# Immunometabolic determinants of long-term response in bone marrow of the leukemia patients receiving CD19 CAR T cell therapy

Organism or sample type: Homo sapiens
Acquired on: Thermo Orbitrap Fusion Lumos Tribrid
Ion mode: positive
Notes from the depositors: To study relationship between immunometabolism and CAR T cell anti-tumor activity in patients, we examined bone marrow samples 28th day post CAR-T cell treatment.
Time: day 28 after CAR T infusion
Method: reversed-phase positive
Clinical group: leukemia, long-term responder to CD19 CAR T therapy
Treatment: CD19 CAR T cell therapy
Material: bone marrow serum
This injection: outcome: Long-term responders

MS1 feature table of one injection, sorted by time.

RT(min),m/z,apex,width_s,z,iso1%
10.42,664.458,5.7e5,6,-,-
10.43,115.964,3.5e6,4,-,-
10.43,228.232,3.5e6,3,1,12
10.43,521.420,2.5e6,2,-,-
10.43,407.241,2.2e6,25,-,-
10.43,783.572,1.7e6,52,-,-
10.43,438.298,1.6e6,4,1,34
10.43,550.316,8.2e5,9,-,-
10.43,781.556,7.5e5,5,-,-
10.43,312.663,7.4e5,11,-,-
10.43,419.748,7.2e5,9,-,-
10.43,777.056,6.3e5,7,-,-
10.45,122.096,2.4e6,16,-,-
10.45,320.168,2.3e6,9,-,-
10.45,553.331,1.4e6,15,-,-
10.45,626.296,1.3e6,18,-,-
10.45,506.360,1.0e6,20,-,-
10.45,608.950,9.0e5,6,-,-
10.45,117.970,7.1e5,25,-,-
10.45,331.676,5.5e5,16,-,-
10.45,334.223,5.5e5,5,-,-
10.45,380.301,1.1e6,4,-,-
10.45,704.009,1.0e6,7,-,-
10.46,108.517,1.1e6,54,-,-
10.46,675.543,9.3e5,18,-,-
10.46,1047.733,8.0e5,13,-,-
10.46,677.427,7.5e5,17,-,-
10.46,101.010,7.4e5,7,-,-
10.46,513.387,7.4e5,6,-,-
10.46,553.187,5.8e5,9,-,-
10.46,729.219,5.3e5,11,-,-
10.47,115.964,3.5e6,9,-,-
10.47,552.831,2.1e6,14,1,37
10.47,552.331,1.2e6,14,-,-
10.47,681.494,1.1e6,7,2,84
10.47,362.624,8.9e5,7,-,-
10.47,363.123,7.8e5,17,-,-
10.47,321.667,5.8e5,7,-,-
10.47,649.277,5.4e5,17,-,-
10.48,178.288,1.9e6,2,-,-
10.48,269.248,1.3e6,5,-,-
10.48,478.329,1.1e6,45,-,-
10.48,678.428,9.9e5,7,2,62
10.48,638.497,7.9e5,2,-,-
10.49,166.989,1.2e6,69,-,-
10.49,754.541,9.1e5,5,2,62
10.49,120.025,5.5e5,41,-,-
10.50,311.163,2.8e6,19,-,-
10.50,112.520,1.4e6,25,-,-
10.50,321.166,8.5e5,15,-,-
10.50,465.357,6.8e5,11,-,-
10.51,101.509,2.3e6,48,-,-
10.51,773.551,1.2e6,39,-,-
10.51,320.669,1.1e6,7,-,-
10.51,628.296,1.1e6,16,-,-
10.51,659.983,1.1e6,5,-,-
10.51,586.434,9.2e5,10,2,76
10.51,449.362,5.2e5,11,-,-
10.53,677.927,1.1e6,14,-,-
10.53,580.291,7.0e5,15,-,-
10.54,659.482,8.2e5,8,-,-
10.54,724.499,6.1e5,3,-,-
10.55,228.232,2.6e6,3,-,-
10.55,785.588,2.1e6,94,-,-
10.55,808.584,1.4e6,72,-,-
10.55,581.290,1.1e6,15,1,46
10.55,101.012,9.1e5,6,-,-
10.55,777.574,6.3e5,5,-,-
10.55,690.474,5.6e5,7,-,-
10.56,442.272,4.3e6,3,2,63
10.56,441.772,3.7e6,3,-,-
10.56,190.999,3.4e6,3,-,-
10.56,221.616,3.3e6,2,-,-
10.56,217.105,2.2e6,2,-,-
10.56,190.001,1.7e6,2,-,-
10.56,222.115,1.7e6,3,-,-
10.56,285.243,1.4e6,2,-,-
10.56,810.600,1.3e6,85,-,-
10.56,470.231,1.3e6,2,2,51
10.56,211.206,1.2e6,3,-,-
10.56,580.790,7.2e5,13,-,-
10.56,549.129,7.0e5,2,-,-
10.56,508.102,6.0e5,2,-,-
10.56,617.266,5.8e5,25,-,-
10.56,112.016,5.4e5,22,-,-
10.57,732.551,1.2e6,5,1,52
10.57,564.421,7.2e5,6,-,-
10.57,513.419,5.6e5,3,-,-
10.57,381.189,5.2e5,6,-,-
10.58,627.295,2.4e6,18,-,-
10.58,540.535,1.9e6,2,-,-
10.58,688.521,1.7e6,2,-,-
10.58,397.331,8.3e5,8,-,-
10.58,442.389,8.1e5,6,-,-
10.58,581.790,6.9e5,5,-,-
10.58,311.896,6.5e5,47,-,-
10.58,419.315,5.6e5,14,-,-
10.58,350.157,5.3e5,7,-,-
10.59,123.080,4.0e6,12,-,-
10.59,797.548,1.1e6,18,-,-
10.59,524.325,9.1e5,16,-,-
10.59,710.517,8.7e5,6,2,88
10.59,637.469,7.9e5,6,2,63
10.59,606.287,7.1e5,7,-,-
10.59,447.347,5.8e5,15,-,-
10.59,644.495,2.7e6,3,1,33
10.59,419.748,6.2e5,7,-,-
10.60,292.888,1.8e6,58,-,-
10.60,350.290,1.2e6,10,-,-
10.60,333.914,1.0e6,20,-,-
10.60,464.314,8.5e5,5,-,-
10.60,730.218,7.3e5,16,-,-
10.60,729.220,6.1e5,6,-,-
10.60,177.091,5.3e5,11,-,-
10.61,600.468,3.4e6,3,1,29
10.62,178.289,2.4e6,2,-,-
10.62,293.886,1.3e6,28,-,-
10.62,508.340,1.0e6,12,1,43
10.62,719.497,8.2e5,16,-,-
10.62,707.489,7.7e5,7,-,-
10.62,428.337,7.2e5,4,-,-
10.62,294.883,7.0e5,25,-,-
10.62,507.365,6.7e5,21,-,-
10.62,532.311,5.3e5,4,-,-
10.62,251.164,5.3e5,4,-,-
10.63,512.415,3.3e6,3,1,36
10.63,724.502,7.5e5,9,-,-
10.63,734.507,6.6e5,10,-,-
10.63,488.285,5.3e5,18,-,-
10.64,115.964,2.7e6,40,-,-
10.64,334.912,2.3e6,32,-,-
10.65,468.389,2.6e6,3,1,33
10.65,394.316,9.9e5,10,-,-
10.65,542.407,7.3e5,9,-,-
10.65,774.932,6.6e5,7,-,-
10.65,713.492,5.5e5,10,-,-
10.66,424.363,1.8e6,3,-,-
10.66,101.012,8.4e5,5,-,-
10.66,679.448,7.2e5,14,-,-
10.66,336.326,7.0e5,2,-,-
10.66,757.123,5.7e5,5,-,-
10.67,380.337,1.4e6,3,-,-
10.67,736.507,8.2e5,18,-,-
10.67,367.173,5.8e5,7,-,-
10.67,423.347,5.7e5,2,-,-
10.68,319.284,3.2e6,3,1,18
10.68,336.311,2.3e6,3,-,-
10.68,371.101,1.9e6,2,-,-
10.68,463.131,1.8e6,3,-,-
10.68,364.342,1.6e6,3,-,-
10.68,223.064,1.4e6,3,-,-
10.68,297.083,1.3e6,2,-,-
10.68,363.311,1.2e6,4,-,-
10.68,355.070,1.1e6,3,-,-
10.68,570.355,1.1e6,10,-,-
10.68,299.062,1.1e6,2,-,-
10.68,341.266,8.5e5,4,-,-
10.68,389.341,8.4e5,3,-,-
10.68,480.157,8.3e5,2,-,-
10.69,467.373,1.4e6,3,-,-
10.69,792.543,1.0e6,7,-,-
10.69,449.363,8.0e5,9,-,-
10.70,335.152,3.9e6,3,-,-
10.70,336.150,2.7e6,3,-,-
10.70,337.147,1.4e6,3,-,-
10.70,526.105,1.0e6,3,-,-
10.70,489.356,7.8e5,6,-,-
10.70,431.352,5.6e5,3,-,-
10.70,813.157,5.4e5,3,-,-
10.71,716.297,7.3e5,6,-,-
10.72,178.288,3.4e6,3,-,-
10.72,766.328,7.5e5,4,-,-
10.72,228.232,7.2e5,8,-,-
10.72,719.298,5.5e5,4,-,-
10.73,122.096,2.9e6,10,-,-
10.74,112.519,1.2e6,8,-,-
10.74,804.552,8.8e5,16,-,-
10.74,746.564,7.3e5,7,-,-
10.74,737.109,6.0e5,4,-,-
10.74,447.347,5.5e5,5,-,-
10.75,702.536,9.8e5,5,-,-
10.76,748.517,1.1e6,19,-,-
10.76,736.709,6.6e5,5,-,-
10.76,710.490,5.6e5,7,-,-
10.77,122.096,3.3e6,4,-,-
10.77,352.321,1.2e6,4,-,-
10.77,730.217,8.5e5,5,-,-
10.77,675.468,8.5e5,7,-,-
10.77,178.291,1.1e6,6,-,-
10.77,302.141,6.8e5,10,-,-
10.78,614.484,3.2e6,6,1,38
10.78,263.237,1.7e6,2,-,-
10.78,777.535,1.3e6,3,-,-
10.78,674.462,1.0e6,2,-,-
10.78,512.432,8.4e5,23,-,-
10.78,665.460,7.1e5,6,-,-
10.78,147.080,6.4e5,33,-,-
10.78,768.730,5.7e5,7,-,-
10.78,703.540,5.5e5,3,-,-
10.78,197.117,5.4e5,4,-,-
10.78,383.243,5.2e5,3,-,-
10.79,658.510,2.5e6,5,1,36
10.79,690.478,8.6e5,4,-,-
10.79,751.521,8.4e5,11,-,-
10.79,763.026,8.1e5,3,-,-
10.79,531.274,7.5e5,4,-,-
10.79,757.322,6.4e5,11,-,-
10.80,386.165,1.7e6,2,-,-
10.80,385.167,1.0e6,2,-,-
10.80,384.311,9.0e5,4,-,-
10.80,739.510,7.1e5,5,-,-
10.80,344.243,6.0e5,12,-,-
10.81,568.337,6.0e5,5,-,-
10.81,177.127,5.4e5,23,-,-
10.81,699.817,5.4e5,3,-,-
10.82,719.099,6.1e5,6,-,-
10.82,456.405,5.7e5,3,-,-
10.83,654.332,3.7e6,3,1,41
10.83,100.014,1.2e6,4,-,-
10.83,269.138,8.1e5,11,-,-
10.83,466.410,8.0e5,6,-,-
10.83,239.149,6.4e5,24,-,-
10.84,178.287,2.5e6,3,-,-
10.84,527.435,1.4e6,4,-,-
10.84,422.384,1.0e6,6,-,-
10.84,730.706,8.6e5,6,-,-
10.84,809.554,7.7e5,3,-,-
10.84,768.931,6.8e5,8,-,-
10.84,251.164,6.1e5,10,-,-
10.85,443.334,7.1e5,6,-,-
10.85,741.015,5.9e5,2,-,-
10.85,730.906,5.9e5,4,-,-
10.85,510.436,5.4e5,4,-,-
10.85,239.128,5.4e5,13,-,-
10.86,483.408,1.3e6,6,-,-
10.86,680.476,6.3e5,7,-,-
10.86,726.506,5.9e5,4,-,-
10.87,438.379,3.8e6,6,1,27
10.87,379.321,9.0e5,11,-,-
10.87,377.326,7.5e5,7,-,-
10.87,780.034,7.4e5,4,-,-
10.87,697.482,5.9e5,3,-,-
10.88,427.303,2.5e6,3,-,-
10.88,394.353,2.2e6,6,1,29
10.88,350.326,1.6e6,9,-,-
10.88,777.537,1.0e6,4,-,-
10.88,387.311,1.0e6,3,-,-
10.88,789.345,1.2e6,5,-,-
10.88,499.378,6.9e5,2,-,-
10.88,692.682,5.9e5,10,-,-
10.89,766.532,9.0e5,8,-,-
10.89,378.358,8.1e5,10,-,-
10.89,333.300,7.7e5,9,-,-
10.89,798.149,6.1e5,6,-,-
10.89,355.283,5.2e5,12,-,-
10.90,565.566,2.0e6,20,-,-
10.90,759.925,8.0e5,7,-,-
10.90,716.662,5.6e5,4,-,-
10.91,178.289,2.7e6,3,-,-
10.91,896.463,2.1e6,3,-,-
10.91,467.373,1.2e6,4,-,-
10.91,501.107,1.1e6,3,-,-
10.91,279.232,7.9e5,13,-,-
10.91,355.070,6.8e5,2,-,-
10.91,408.259,6.5e5,9,-,-
10.92,352.178,3.5e6,3,-,-
10.92,361.167,1.7e6,2,-,-
10.92,502.105,1.4e6,3,-,-
10.92,692.481,1.3e6,8,-,-
10.92,354.174,1.3e6,3,1,37
10.92,771.532,1.1e6,11,-,-
10.92,827.598,1.1e6,17,-,-
10.92,704.291,8.3e5,3,-,-
10.92,768.529,7.0e5,4,-,-
10.92,531.407,6.7e5,9,-,-
10.92,501.394,6.0e5,8,-,-
10.93,362.165,1.7e6,2,-,-
10.93,765.526,1.4e6,4,-,-
10.93,733.510,1.3e6,10,-,-
10.93,806.564,1.1e6,22,-,-
10.93,809.957,8.7e5,6,-,-
10.93,788.616,8.3e5,56,-,-
10.93,488.322,8.0e5,9,-,-
10.93,709.658,7.4e5,4,-,-
10.93,550.387,7.4e5,23,-,-
10.93,211.133,7.3e5,32,-,-
10.93,283.154,5.3e5,22,-,-
10.94,268.246,3.2e6,39,-,-
10.94,709.488,8.3e5,6,-,-
10.94,250.144,7.7e5,15,-,-
10.94,738.843,6.7e5,4,-,-
10.94,797.382,6.2e5,6,-,-
10.95,679.447,1.3e6,7,-,-
10.95,742.314,6.4e5,3,-,-
10.96,381.336,2.6e6,4,-,-
10.96,426.394,2.5e6,3,-,-
10.96,363.326,9.7e5,4,-,-
10.96,398.363,6.2e5,4,-,-
10.96,406.280,6.0e5,11,-,-
10.97,453.319,3.0e6,3,-,-
10.97,413.326,1.3e6,2,-,-
10.97,449.363,1.0e6,11,-,-
10.97,488.285,7.3e5,22,-,-
10.97,733.710,7.0e5,7,-,-
10.97,195.138,6.8e5,30,-,-
10.97,161.970,6.2e5,43,-,-
10.97,177.952,5.8e5,30,-,-
10.98,724.505,2.1e6,6,1,41
10.98,374.217,1.3e6,14,-,-
10.98,566.570,1.0e6,12,-,-
10.98,800.753,9.3e5,8,-,-
10.98,430.243,8.8e5,17,-,-
10.98,734.008,8.8e5,9,-,-
10.98,726.335,8.1e5,5,-,-
10.98,1222.343,6.6e5,8,-,-
10.98,391.252,6.1e5,9,-,-
10.98,709.516,5.8e5,8,-,-
10.98,498.415,5.7e5,10,-,-
10.99,269.226,3.0e6,3,-,-
10.99,489.356,1.2e6,4,-,-
10.99,762.527,1.1e6,9,1,71
10.99,577.159,1.1e6,11,-,-
10.99,696.475,9.3e5,7,-,-
10.99,751.520,7.5e5,3,-,-
10.99,400.233,7.4e5,8,-,-
10.99,536.401,6.4e5,4,-,-
10.99,760.522,6.2e5,5,-,-
10.99,446.239,5.4e5,11,-,-
11.00,101.012,1.2e6,19,-,-
11.00,244.138,1.2e6,3,-,-
11.00,215.118,1.1e6,3,-,-
11.00,294.134,1.0e6,29,-,-
11.00,463.340,8.4e5,5,-,-
11.00,754.123,8.4e5,6,-,-
11.00,188.979,8.1e5,78,-,-
11.00,320.207,7.9e5,15,-,-
11.00,433.209,6.9e5,2,-,-
11.00,792.546,6.2e5,4,-,-
11.00,125.096,5.7e5,9,-,-
11.01,824.579,2.6e6,83,-,-
11.01,704.490,1.1e6,12,-,-
11.01,783.340,6.1e5,5,-,-
11.01,178.290,3.3e6,5,-,-
11.01,112.520,1.4e6,17,-,-
11.01,436.254,9.1e5,12,-,-
11.01,467.262,8.0e5,10,-,-
11.01,562.322,7.0e5,4,-,-
11.01,378.249,6.7e5,19,-,-
11.01,460.254,6.5e5,11,-,-
11.01,502.301,6.5e5,29,-,-
11.01,402.285,6.5e5,21,-,-
11.01,492.317,6.1e5,7,-,-
11.02,338.165,2.5e6,4,-,-
11.02,360.238,2.1e6,16,-,-
11.02,559.397,1.5e6,5,-,-
11.02,451.303,1.5e6,3,-,-
11.02,425.215,1.1e6,9,-,-
11.02,528.120,1.1e6,4,-,-
11.02,267.159,8.5e5,16,-,-
11.02,369.152,8.1e5,4,-,-
11.02,465.246,7.3e5,6,-,-
11.02,125.972,7.1e5,7,-,-
11.02,399.199,6.3e5,4,-,-
11.02,499.251,6.3e5,8,-,-
11.02,135.117,5.5e5,46,-,-
11.02,523.290,5.3e5,16,-,-
11.03,141.994,3.1e6,64,-,-
11.03,721.330,2.6e6,3,-,-
11.03,770.367,2.4e6,3,1,47
11.03,464.284,2.4e6,34,1,39
11.03,587.548,2.4e6,3,1,43
11.03,353.157,2.3e6,7,-,-
11.03,100.014,1.9e6,57,-,-
11.03,381.188,1.8e6,10,-,-
11.03,383.204,1.8e6,8,-,-
11.03,517.387,1.6e6,6,-,-
11.03,411.199,1.5e6,10,-,-
11.03,397.183,1.5e6,10,-,-
11.03,402.249,1.5e6,20,-,-
11.03,162.967,1.5e6,87,-,-
11.03,100.967,1.4e6,78,-,-
11.03,309.131,1.4e6,5,-,-
11.03,395.205,1.4e6,7,-,-
11.03,731.501,1.4e6,10,-,-
11.03,367.173,1.4e6,10,-,-
11.03,295.115,1.4e6,10,-,-
11.03,533.382,1.2e6,7,-,-
11.03,379.192,1.2e6,4,-,-
11.03,316.175,1.2e6,5,-,-
11.03,455.225,1.1e6,9,-,-
11.03,395.168,1.1e6,5,-,-
11.03,453.246,1.0e6,10,-,-
11.03,423.199,1.0e6,15,-,-
11.03,469.241,9.7e5,7,-,-
11.03,483.256,9.4e5,8,-,-
11.03,460.204,9.4e5,46,-,-
11.03,409.184,8.9e5,14,-,-
11.03,116.972,8.9e5,28,-,-
11.03,369.189,8.9e5,14,-,-
11.03,355.173,8.7e5,7,-,-
